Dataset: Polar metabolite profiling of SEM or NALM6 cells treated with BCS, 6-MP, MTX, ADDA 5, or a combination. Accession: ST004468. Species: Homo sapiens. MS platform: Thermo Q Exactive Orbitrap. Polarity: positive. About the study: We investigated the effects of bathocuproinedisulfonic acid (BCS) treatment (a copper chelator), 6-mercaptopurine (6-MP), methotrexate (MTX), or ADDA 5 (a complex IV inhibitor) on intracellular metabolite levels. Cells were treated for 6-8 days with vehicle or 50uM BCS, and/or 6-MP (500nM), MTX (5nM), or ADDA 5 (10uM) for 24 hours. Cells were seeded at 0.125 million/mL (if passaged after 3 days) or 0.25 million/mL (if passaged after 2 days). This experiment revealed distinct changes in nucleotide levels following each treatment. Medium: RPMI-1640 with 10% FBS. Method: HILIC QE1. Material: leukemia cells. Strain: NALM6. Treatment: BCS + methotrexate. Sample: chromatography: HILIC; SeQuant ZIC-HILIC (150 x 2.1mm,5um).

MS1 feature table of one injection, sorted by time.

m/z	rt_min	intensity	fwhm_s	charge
261.067	16.70	3.5e4	20	-
166.086	16.70	3.4e4	59	-
151.021	16.70	3.2e4	16	-
237.169	16.70	2.8e4	39	-
84.081	16.73	3.7e4	49	-
512.284	16.73	3.1e4	15	-
146.081	16.73	2.8e4	30	-
182.117	16.76	3.3e4	26	-
172.169	16.81	2.8e4	20	-
176.103	16.84	1.7e5	41	-
168.946	16.84	4.0e4	28	-
122.060	16.84	3.6e4	15	-
99.079	16.87	3.8e5	13	-
177.087	16.87	1.4e5	43	-
178.108	16.87	4.1e4	23	-
270.242	16.87	3.8e4	51	-
190.061	16.87	3.8e4	16	-
177.127	16.87	3.3e4	21	-
110.060	16.87	3.2e4	36	-
219.982	16.87	2.9e4	18	-
124.093	16.90	7.7e4	30	-
376.005	16.90	3.4e4	25	-
153.102	16.90	3.4e4	16	-
256.983	16.90	3.0e4	13	-
199.169	16.90	2.7e4	43	-
167.106	16.92	3.5e4	62	-
184.108	16.92	3.2e4	30	-
274.944	16.95	3.7e4	20	-
238.180	16.95	3.3e4	23	-
140.959	16.95	3.0e4	25	-
304.899	16.95	2.8e4	43	-
164.074	16.98	8.3e4	25	-
117.138	16.98	3.7e4	81	-
315.174	16.98	3.4e4	62	-
163.074	16.98	3.3e4	16	-
507.260	16.98	3.3e4	43	-
97.076	16.98	3.2e4	21	-
167.034	16.98	3.1e4	13	-
182.009	16.98	3.1e4	79	-
175.148	16.98	3.0e4	30	-
189.196	17.03	3.4e4	25	-
278.903	17.03	3.2e4	11	-
127.086	17.03	3.2e4	16	-
132.065	17.03	3.0e4	41	-
121.076	17.06	3.7e4	102	-
118.050	17.06	3.4e4	158	-
175.180	17.06	3.2e4	34	-
85.039	17.09	8.0e4	28	-
245.194	17.09	3.7e4	51	-
200.048	17.09	3.2e4	20	-
336.325	17.11	3.1e4	25	-
438.840	17.17	4.3e4	20	-
180.029	17.17	3.4e4	67	-
293.004	17.17	3.3e4	20	-
118.080	17.17	2.9e4	18	-
305.004	17.17	2.9e4	21	-
168.069	17.17	2.8e4	26	-
137.034	17.20	4.1e4	59	-
230.175	17.20	3.9e4	15	-
215.139	17.20	2.9e4	26	-
314.196	17.20	2.9e4	15	-
219.174	17.25	3.2e4	38	-
124.075	17.33	3.6e4	15	-
